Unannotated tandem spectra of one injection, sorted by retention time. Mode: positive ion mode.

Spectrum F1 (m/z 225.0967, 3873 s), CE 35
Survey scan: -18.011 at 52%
++++ 50-100%	206.979
+++ 15-50%	209.094,197.093,183.838,165.065
++ 4-15%	208.130,189.104,183.073,179.130,147.055

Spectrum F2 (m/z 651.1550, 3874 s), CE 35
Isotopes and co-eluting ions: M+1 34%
++++ 50-100%	520.192,272.134,271.084
+++ 15-50%	519.162
++ 4-15%	634.226,566.027
+ 0-4%	635.124,633.268,476.187,434.093

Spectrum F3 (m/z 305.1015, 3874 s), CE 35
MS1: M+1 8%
++++ 50-100%	202.964

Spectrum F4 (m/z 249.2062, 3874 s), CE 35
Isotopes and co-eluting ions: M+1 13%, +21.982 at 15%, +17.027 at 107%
++++ 50-100%	172.935
+++ 15-50%	231.163,116.922,114.868
++ 4-15%	175.025
+ 0-4%	221.041,203.065,192.924

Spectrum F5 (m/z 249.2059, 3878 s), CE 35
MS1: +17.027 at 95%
++++ 50-100%	172.960
+++ 15-50%	230.987,114.915
++ 4-15%	221.041,203.118,193.118,174.992,116.949,100.866
+ 0-4%	207.127

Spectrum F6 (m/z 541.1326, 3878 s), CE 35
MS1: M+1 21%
++++ 50-100%	377.101,255.080,231.100
+++ 15-50%	523.529,522.722,358.954,315.218,273.144,229.173,187.070

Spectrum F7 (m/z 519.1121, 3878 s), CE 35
++++ 50-100%	271.010
+++ 15-50%	433.084
++ 4-15%	501.116
+ 0-4%	475.047

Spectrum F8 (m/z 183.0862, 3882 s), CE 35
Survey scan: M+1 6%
++++ 50-100%	164.983,147.028
++ 4-15%	142.004,128.960
+ 0-4%	111.035,98.957,68.953

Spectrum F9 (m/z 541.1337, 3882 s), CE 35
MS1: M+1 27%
++++ 50-100%	377.166,272.970,231.130
+++ 15-50%	523.114,509.000,359.067,341.099,290.857,255.055,229.095

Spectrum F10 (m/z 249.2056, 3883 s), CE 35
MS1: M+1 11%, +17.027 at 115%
++++ 50-100%	172.983
+++ 15-50%	231.038,116.950,114.871
++ 4-15%	221.136,203.042,189.058,174.868,132.865,100.907

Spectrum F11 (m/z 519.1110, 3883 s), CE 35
++++ 50-100%	271.077
+++ 15-50%	433.048
++ 4-15%	475.145
+ 0-4%	501.259

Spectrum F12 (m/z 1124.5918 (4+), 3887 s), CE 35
++++ 50-100%	1536.017,1535.177
+++ 15-50%	1534.350,1379.808,1023.996,714.290,713.576,657.381
++ 4-15%	1592.924,656.757

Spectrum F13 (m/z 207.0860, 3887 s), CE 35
++++ 50-100%	189.056,151.127
+++ 15-50%	149.072,146.927,145.102,133.041,128.898,89.007
++ 4-15%	179.109,175.877

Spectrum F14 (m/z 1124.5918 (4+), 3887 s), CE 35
++++ 50-100%	1536.428,1535.736,1535.009
+++ 15-50%	1380.072,1024.495,714.402,713.579,656.991
++ 4-15%	1379.111,1023.629

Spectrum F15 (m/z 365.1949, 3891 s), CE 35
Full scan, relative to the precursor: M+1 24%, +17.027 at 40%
++++ 50-100%	347.170
++ 4-15%	355.692,350.414,323.008,319.097,308.203,255.131,223.028,202.963,185.044

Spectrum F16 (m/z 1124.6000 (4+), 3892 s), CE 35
++++ 50-100%	1535.810,1535.094
+++ 15-50%	1536.675,1023.996,713.916,657.050
++ 4-15%	1592.167,1427.680,1380.065,1379.128

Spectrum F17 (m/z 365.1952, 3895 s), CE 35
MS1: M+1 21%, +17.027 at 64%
++++ 50-100%	347.147
++ 4-15%	348.227,329.202,319.092,307.190,289.074,269.769,251.276,229.043,184.937

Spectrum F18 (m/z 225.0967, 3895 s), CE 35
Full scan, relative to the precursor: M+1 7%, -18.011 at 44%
++++ 50-100%	206.980
+++ 15-50%	209.085,178.973
++ 4-15%	197.100,188.955,183.962,182.988,181.046,164.995,146.991

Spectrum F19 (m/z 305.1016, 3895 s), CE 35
++++ 50-100%	203.024
+ 0-4%	287.008

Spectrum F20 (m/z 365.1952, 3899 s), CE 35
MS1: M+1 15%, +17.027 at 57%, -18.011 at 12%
++++ 50-100%	346.991
++ 4-15%	311.306,307.287,305.155,283.167,255.153,203.037
+ 0-4%	347.828,273.253,197.173

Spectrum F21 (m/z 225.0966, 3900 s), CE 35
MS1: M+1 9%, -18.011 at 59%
++++ 50-100%	207.084
+++ 15-50%	209.071,184.015
++ 4-15%	208.239,197.141,189.116,182.893,178.974,165.194,147.051

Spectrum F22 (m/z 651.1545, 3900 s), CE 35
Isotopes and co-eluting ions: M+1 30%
++++ 50-100%	520.198,272.064,271.061
+++ 15-50%	519.057
++ 4-15%	566.219,476.113,434.093
+ 0-4%	634.088,432.972,404.197

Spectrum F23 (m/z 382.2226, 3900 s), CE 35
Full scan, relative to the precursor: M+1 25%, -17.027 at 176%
++++ 50-100%	365.143,363.727
+++ 15-50%	373.792,353.289,346.345,336.404,293.295,287.275,238.285
++ 4-15%	329.853

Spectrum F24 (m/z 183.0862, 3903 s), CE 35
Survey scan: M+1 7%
++++ 50-100%	164.934,147.032
++ 4-15%	141.915,129.079,68.993
+ 0-4%	111.056,99.013

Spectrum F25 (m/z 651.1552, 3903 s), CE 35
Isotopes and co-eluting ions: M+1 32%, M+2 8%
++++ 50-100%	520.061,272.187,271.054
+++ 15-50%	519.216
++ 4-15%	566.158,565.191,434.228,433.456
+ 0-4%	634.211,502.118

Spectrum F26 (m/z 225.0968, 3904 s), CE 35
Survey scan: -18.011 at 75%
++++ 50-100%	207.017
+++ 15-50%	209.143,208.184,197.139,183.931,179.169
++ 4-15%	189.106,183.057,165.095,147.135

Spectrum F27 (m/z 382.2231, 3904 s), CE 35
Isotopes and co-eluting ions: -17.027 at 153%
++++ 50-100%	365.118,364.279
++ 4-15%	354.931,346.235,336.358,300.774,265.999,263.256,221.200,164.905

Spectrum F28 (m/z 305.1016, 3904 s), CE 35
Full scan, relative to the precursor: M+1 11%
++++ 50-100%	203.017

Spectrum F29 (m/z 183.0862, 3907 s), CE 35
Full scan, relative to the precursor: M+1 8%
++++ 50-100%	165.071,146.983
++ 4-15%	141.822,128.921
+ 0-4%	111.021,98.939,68.958

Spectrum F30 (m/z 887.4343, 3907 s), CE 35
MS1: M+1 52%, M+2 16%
++++ 50-100%	725.365
+++ 15-50%	635.372
++ 4-15%	833.413,724.763,707.341,603.366
+ 0-4%	869.184,851.358,749.410,689.436

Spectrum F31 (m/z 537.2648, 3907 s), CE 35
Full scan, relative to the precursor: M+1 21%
++++ 50-100%	373.249
++ 4-15%	519.158,391.393,355.237
+ 0-4%	327.223

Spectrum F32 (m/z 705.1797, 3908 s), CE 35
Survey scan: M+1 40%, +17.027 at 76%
++++ 50-100%	687.343,669.087,607.416,557.131,483.117
+++ 15-50%	659.443,623.694,604.554,585.078,399.319

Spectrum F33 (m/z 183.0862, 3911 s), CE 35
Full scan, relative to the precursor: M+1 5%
++++ 50-100%	164.947,146.987
++ 4-15%	141.829,128.910
+ 0-4%	110.953,99.008

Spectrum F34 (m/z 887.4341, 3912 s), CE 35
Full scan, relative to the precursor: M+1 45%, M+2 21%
++++ 50-100%	725.318
+++ 15-50%	635.357
++ 4-15%	851.388,833.341,707.296,603.380
+ 0-4%	749.328

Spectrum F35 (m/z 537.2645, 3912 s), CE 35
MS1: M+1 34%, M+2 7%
++++ 50-100%	373.196
++ 4-15%	355.276
+ 0-4%	519.111,391.363

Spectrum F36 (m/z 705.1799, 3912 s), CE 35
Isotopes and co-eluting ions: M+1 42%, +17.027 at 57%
++++ 50-100%	687.267,686.221
+++ 15-50%	667.983,661.330,553.315,545.297,541.302,476.038,457.099,443.274

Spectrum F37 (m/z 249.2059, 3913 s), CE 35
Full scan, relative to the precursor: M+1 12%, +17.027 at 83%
++++ 50-100%	172.987
+++ 15-50%	231.071,115.038
++ 4-15%	207.254,203.140,116.951,100.893
+ 0-4%	221.169,189.133,177.128

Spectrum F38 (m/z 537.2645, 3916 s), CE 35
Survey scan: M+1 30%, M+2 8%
++++ 50-100%	373.363
++ 4-15%	372.741,355.296
+ 0-4%	519.113,391.204,327.311,267.211

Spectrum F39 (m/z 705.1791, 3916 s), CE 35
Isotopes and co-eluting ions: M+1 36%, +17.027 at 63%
++++ 50-100%	687.055,255.106
+++ 15-50%	687.918,677.465,651.370,637.356,574.464,543.351,529.253,400.333

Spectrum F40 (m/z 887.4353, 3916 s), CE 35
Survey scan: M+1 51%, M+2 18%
++++ 50-100%	725.341
+++ 15-50%	635.233
++ 4-15%	869.247,833.459,707.345,603.423
+ 0-4%	851.436,767.263,749.443

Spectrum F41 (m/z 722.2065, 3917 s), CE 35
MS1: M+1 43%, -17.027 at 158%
++++ 50-100%	540.973
+++ 15-50%	703.540
++ 4-15%	704.547,642.122,587.332,504.218,457.217,376.798,271.169,254.996

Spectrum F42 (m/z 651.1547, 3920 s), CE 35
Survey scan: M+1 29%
++++ 50-100%	519.210,271.082
++ 4-15%	565.150,433.031
+ 0-4%	633.111,475.180

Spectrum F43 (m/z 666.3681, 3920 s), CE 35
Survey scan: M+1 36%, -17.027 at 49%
++++ 50-100%	648.141,631.289,469.257
+++ 15-50%	649.115,634.348,630.670,449.433,307.265,233.079
++ 4-15%	376.465

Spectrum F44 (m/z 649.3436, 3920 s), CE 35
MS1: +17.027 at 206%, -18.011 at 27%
++++ 50-100%	631.323,617.210,605.057,589.325
+++ 15-50%	621.231,614.966,568.412,487.006,468.970,433.366

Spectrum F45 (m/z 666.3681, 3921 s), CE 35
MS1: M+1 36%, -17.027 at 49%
++++ 50-100%	649.136
+++ 15-50%	650.029,632.116,623.427,535.175,486.311,455.425,326.039,287.027
++ 4-15%	525.503

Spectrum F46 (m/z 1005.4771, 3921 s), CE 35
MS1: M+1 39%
++++ 50-100%	843.307
+++ 15-50%	695.314
++ 4-15%	987.344,857.230,842.694,825.468,824.858,677.480
+ 0-4%	875.179,713.407

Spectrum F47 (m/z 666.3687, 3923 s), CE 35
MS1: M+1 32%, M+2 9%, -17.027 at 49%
++++ 50-100%	648.431,631.229,469.294
+++ 15-50%	647.798,646.908,486.399,378.006,325.119,307.292,233.110

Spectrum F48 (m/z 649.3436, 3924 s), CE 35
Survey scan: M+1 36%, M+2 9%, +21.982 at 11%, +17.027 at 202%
++++ 50-100%	631.298,617.225,605.054,271.067
+++ 15-50%	618.545,585.239,568.227,427.377,343.227,269.179

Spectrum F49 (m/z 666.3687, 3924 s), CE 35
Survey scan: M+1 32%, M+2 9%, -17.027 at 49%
++++ 50-100%	649.455,632.338,469.907,326.249
+++ 15-50%	648.823,635.075,487.480,325.369,287.220,271.147

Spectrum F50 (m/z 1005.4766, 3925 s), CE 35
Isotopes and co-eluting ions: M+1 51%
++++ 50-100%	843.460
+++ 15-50%	695.329
++ 4-15%	987.178,857.255,842.843,825.409,767.323,677.388
+ 0-4%	929.524,807.362

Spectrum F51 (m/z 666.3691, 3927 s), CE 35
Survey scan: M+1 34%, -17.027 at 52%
++++ 50-100%	648.326,631.235,469.305,325.228
+++ 15-50%	486.738,307.015
++ 4-15%	634.214,584.501,233.147,215.084

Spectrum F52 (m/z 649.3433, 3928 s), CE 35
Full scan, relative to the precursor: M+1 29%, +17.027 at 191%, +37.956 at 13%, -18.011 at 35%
++++ 50-100%	617.078,605.203,271.198
+++ 15-50%	631.358,621.915,561.883,445.191,423.476,407.154,375.285

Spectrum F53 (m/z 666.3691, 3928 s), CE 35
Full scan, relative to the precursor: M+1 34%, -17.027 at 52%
++++ 50-100%	649.586,648.845,632.228,535.328,470.357,455.354,326.211,287.075
+++ 15-50%	537.509,487.597

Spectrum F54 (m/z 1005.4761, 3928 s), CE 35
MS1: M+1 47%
++++ 50-100%	843.394,695.387
+++ 15-50%	825.342
++ 4-15%	987.358,857.334,842.787,713.243,677.311
+ 0-4%	807.357,767.336

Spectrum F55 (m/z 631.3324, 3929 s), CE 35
++++ 50-100%	451.375,307.308
+++ 15-50%	613.152,469.288,433.315,415.339,349.427,341.180,287.247,215.195

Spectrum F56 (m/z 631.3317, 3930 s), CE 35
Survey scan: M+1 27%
++++ 50-100%	451.205,433.277,415.329
+++ 15-50%	469.328,349.219,341.268,307.290,233.091,215.087,213.207

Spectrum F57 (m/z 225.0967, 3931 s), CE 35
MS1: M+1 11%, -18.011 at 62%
++++ 50-100%	207.001
++ 4-15%	209.111,197.070,189.134,183.962,183.163,181.056,179.011,167.032,164.889

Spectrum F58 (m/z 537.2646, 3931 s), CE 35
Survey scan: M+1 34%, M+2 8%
++++ 50-100%	374.327,373.254
++ 4-15%	520.174,356.318,355.147
+ 0-4%	492.112,392.210

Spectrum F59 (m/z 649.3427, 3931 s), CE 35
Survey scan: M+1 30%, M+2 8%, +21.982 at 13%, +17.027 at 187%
++++ 50-100%	632.463,613.547,271.091
+++ 15-50%	633.323,622.533,617.376,565.129,518.882,517.205,416.708

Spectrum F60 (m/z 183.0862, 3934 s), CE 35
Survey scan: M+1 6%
++++ 50-100%	164.912,146.983
++ 4-15%	141.853,128.948
+ 0-4%	111.058,99.017,68.972

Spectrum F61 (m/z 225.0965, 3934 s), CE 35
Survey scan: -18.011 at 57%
++++ 50-100%	207.021
+++ 15-50%	209.020,197.060,179.053
++ 4-15%	207.923,189.021,181.212,165.025,151.187,149.076

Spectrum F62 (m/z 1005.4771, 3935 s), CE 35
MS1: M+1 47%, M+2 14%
++++ 50-100%	844.369
+++ 15-50%	843.450,696.410
++ 4-15%	858.232,826.428,695.331
+ 0-4%	988.516,825.458,768.453,678.443

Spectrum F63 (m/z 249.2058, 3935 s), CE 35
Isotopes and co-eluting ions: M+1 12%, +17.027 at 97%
++++ 50-100%	172.964
+++ 15-50%	231.010,114.890
++ 4-15%	221.037,193.102,174.925,116.993,100.890
+ 0-4%	203.056,189.024

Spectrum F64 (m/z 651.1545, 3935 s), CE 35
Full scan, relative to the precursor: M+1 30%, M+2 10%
++++ 50-100%	520.140,272.172,271.088
+++ 15-50%	519.060
++ 4-15%	634.314,633.648,566.124,476.215,434.146,432.981

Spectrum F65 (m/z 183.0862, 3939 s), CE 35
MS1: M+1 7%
++++ 50-100%	164.969,146.984
++ 4-15%	141.930,128.941
+ 0-4%	111.026,99.006,68.947

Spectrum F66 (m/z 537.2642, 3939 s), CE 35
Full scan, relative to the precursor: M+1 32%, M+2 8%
++++ 50-100%	373.228
++ 4-15%	355.241
+ 0-4%	519.122,391.236

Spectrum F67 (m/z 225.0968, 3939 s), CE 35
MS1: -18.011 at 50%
++++ 50-100%	207.048
+++ 15-50%	209.013,197.063,183.941,179.068,164.991
++ 4-15%	208.052,189.032,183.103,147.055

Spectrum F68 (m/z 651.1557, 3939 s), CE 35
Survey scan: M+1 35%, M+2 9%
++++ 50-100%	520.095,272.031,271.084
+++ 15-50%	519.040
++ 4-15%	634.085,565.985,476.148,433.946
+ 0-4%	432.837,404.201

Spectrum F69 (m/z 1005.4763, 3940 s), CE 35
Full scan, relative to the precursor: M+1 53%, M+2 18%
++++ 50-100%	844.390
+++ 15-50%	843.542,826.275,696.421
++ 4-15%	988.383,858.271,695.314
+ 0-4%	930.444,714.220,678.460

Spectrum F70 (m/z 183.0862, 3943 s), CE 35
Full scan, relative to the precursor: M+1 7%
++++ 50-100%	164.986,146.948
++ 4-15%	141.958,128.978
+ 0-4%	110.965,98.904,68.889

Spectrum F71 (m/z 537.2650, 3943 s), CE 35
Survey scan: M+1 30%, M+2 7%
++++ 50-100%	373.244
++ 4-15%	355.268
+ 0-4%	519.188,391.277,372.158,327.354,267.220

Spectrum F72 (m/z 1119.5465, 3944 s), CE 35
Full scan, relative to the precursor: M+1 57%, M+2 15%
++++ 50-100%	957.292,795.399
++ 4-15%	1083.432,921.342,903.429,777.316,705.402
+ 0-4%	939.164,819.509,673.477

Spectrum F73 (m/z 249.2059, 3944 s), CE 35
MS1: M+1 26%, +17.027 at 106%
++++ 50-100%	172.997
+++ 15-50%	231.055,114.899
++ 4-15%	221.161,203.102,190.837,174.849,117.025,100.948
+ 0-4%	132.936

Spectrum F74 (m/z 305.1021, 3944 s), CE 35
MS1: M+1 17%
++++ 50-100%	203.007
+ 0-4%	287.201

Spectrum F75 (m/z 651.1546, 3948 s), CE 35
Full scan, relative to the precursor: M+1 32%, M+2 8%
++++ 50-100%	519.162,271.083
++ 4-15%	565.089,433.158
+ 0-4%	475.148

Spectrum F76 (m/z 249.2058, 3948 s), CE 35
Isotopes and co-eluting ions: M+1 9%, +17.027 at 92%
++++ 50-100%	172.975
+++ 15-50%	231.086,114.935
++ 4-15%	221.073,203.127,193.243,174.933,116.966,100.982
+ 0-4%	207.061

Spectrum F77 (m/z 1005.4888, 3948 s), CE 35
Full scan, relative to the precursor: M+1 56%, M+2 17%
++++ 50-100%	843.285
+++ 15-50%	695.305
++ 4-15%	987.340,857.259,825.308,677.297
+ 0-4%	807.401,767.510,713.292

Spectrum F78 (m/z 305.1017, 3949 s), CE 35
++++ 50-100%	202.975
+ 0-4%	287.086

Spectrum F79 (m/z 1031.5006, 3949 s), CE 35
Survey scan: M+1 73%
++++ 50-100%	901.338,869.363,739.354
+++ 15-50%	591.494
++ 4-15%	955.494,851.481
+ 0-4%	995.148,850.742,779.509,753.399

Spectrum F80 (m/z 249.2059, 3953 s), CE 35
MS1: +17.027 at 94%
++++ 50-100%	172.942
+++ 15-50%	231.046,114.895
++ 4-15%	174.860
+ 0-4%	221.111,205.091,203.129,193.025,190.994,189.020

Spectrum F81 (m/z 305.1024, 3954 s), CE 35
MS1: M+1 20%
++++ 50-100%	203.038
+ 0-4%	287.111

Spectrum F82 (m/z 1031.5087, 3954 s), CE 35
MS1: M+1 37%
++++ 50-100%	901.435,869.289,739.311
++ 4-15%	955.520,851.401,591.312
+ 0-4%	1013.540,911.465,781.463,617.187

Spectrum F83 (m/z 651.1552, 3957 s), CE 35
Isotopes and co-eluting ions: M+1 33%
++++ 50-100%	519.117,271.051
++ 4-15%	565.122,433.066
+ 0-4%	475.232,403.134

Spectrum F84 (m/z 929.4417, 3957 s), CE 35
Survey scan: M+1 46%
++++ 50-100%	767.289
+++ 15-50%	677.317
++ 4-15%	875.492,749.267,645.331
+ 0-4%	911.380,893.426,809.413,791.503,731.357

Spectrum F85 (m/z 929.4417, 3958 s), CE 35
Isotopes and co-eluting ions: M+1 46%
++++ 50-100%	768.370
+++ 15-50%	767.561,678.393
++ 4-15%	894.413,750.308,646.322
+ 0-4%	876.559,810.346,732.393,677.370

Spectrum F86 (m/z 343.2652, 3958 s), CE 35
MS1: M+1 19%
++++ 50-100%	325.174
+ 0-4%	307.243,240.246

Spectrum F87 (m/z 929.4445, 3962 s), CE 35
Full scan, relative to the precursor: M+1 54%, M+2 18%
++++ 50-100%	767.362
+++ 15-50%	677.409
++ 4-15%	893.433,875.407,766.724,749.367,645.336
+ 0-4%	911.378,791.374,731.360

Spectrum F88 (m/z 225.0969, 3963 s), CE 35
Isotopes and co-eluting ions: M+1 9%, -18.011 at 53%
++++ 50-100%	206.979
+++ 15-50%	209.119,197.006,183.985,179.063
++ 4-15%	189.074,182.868,165.067,147.086,104.984

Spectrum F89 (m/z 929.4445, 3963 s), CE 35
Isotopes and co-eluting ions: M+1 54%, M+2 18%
++++ 50-100%	768.384
+++ 15-50%	767.256
++ 4-15%	894.497,876.440,750.257,678.396,677.673,646.487
+ 0-4%	792.412,645.682

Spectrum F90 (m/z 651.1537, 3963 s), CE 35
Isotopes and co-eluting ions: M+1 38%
++++ 50-100%	520.217,272.054,271.087
+++ 15-50%	519.134
++ 4-15%	633.983,566.058,434.005
+ 0-4%	476.321,475.195,433.001

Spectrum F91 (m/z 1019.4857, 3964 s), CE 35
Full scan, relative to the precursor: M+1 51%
++++ 50-100%	857.305
+++ 15-50%	1001.330,889.038,839.230,821.241,781.433,727.111,709.560,311.100
++ 4-15%	461.250

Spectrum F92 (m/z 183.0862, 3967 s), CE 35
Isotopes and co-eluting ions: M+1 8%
++++ 50-100%	164.920,146.975
++ 4-15%	141.949,129.002
+ 0-4%	110.961,99.013,68.983

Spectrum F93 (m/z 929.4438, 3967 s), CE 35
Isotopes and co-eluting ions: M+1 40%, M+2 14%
++++ 50-100%	767.370
+++ 15-50%	677.328
++ 4-15%	749.375,645.330
+ 0-4%	911.258,893.381,875.379,791.429,731.641

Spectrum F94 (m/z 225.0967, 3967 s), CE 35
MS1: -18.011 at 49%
++++ 50-100%	206.983
+++ 15-50%	209.043,197.115,183.918
++ 4-15%	189.033,183.225,180.843,179.087,165.102,147.057

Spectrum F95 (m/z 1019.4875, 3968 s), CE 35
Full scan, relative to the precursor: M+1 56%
++++ 50-100%	857.364
+++ 15-50%	1001.248,889.339,839.359,709.451,461.362,311.073
++ 4-15%	821.340,727.178,691.490

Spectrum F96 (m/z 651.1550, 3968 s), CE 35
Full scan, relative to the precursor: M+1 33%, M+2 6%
++++ 50-100%	520.096,272.093,271.084
+++ 15-50%	519.089
++ 4-15%	633.544,566.047,476.335,403.231
+ 0-4%	434.252,433.149

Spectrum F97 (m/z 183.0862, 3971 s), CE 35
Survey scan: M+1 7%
++++ 50-100%	164.951,146.927
++ 4-15%	141.915,129.020
+ 0-4%	111.028,98.900,68.941

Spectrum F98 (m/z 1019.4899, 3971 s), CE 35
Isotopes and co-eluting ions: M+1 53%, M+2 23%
++++ 50-100%	857.249
+++ 15-50%	1001.304,889.084,839.406,727.160,709.350,311.078
++ 4-15%	821.076,529.368,461.375

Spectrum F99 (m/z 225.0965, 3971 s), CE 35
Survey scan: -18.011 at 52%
++++ 50-100%	206.994
+++ 15-50%	184.021
++ 4-15%	209.063,208.105,196.999,189.039,182.976,181.126,179.004,164.987

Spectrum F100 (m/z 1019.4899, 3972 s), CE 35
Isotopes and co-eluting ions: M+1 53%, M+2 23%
++++ 50-100%	858.304
+++ 15-50%	1002.331,890.152,857.354,840.247,728.236,311.002
++ 4-15%	822.388,710.380,462.529

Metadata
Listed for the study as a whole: Petroselinum crispum, blank sample
MS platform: LTQ-FT (Thermo Fisher Scientific)
Sample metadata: cultivar: Paramount; tissue: shoot; organism: Petroselinum crispum
Dataset: LC-MS analysis of parsley
Repository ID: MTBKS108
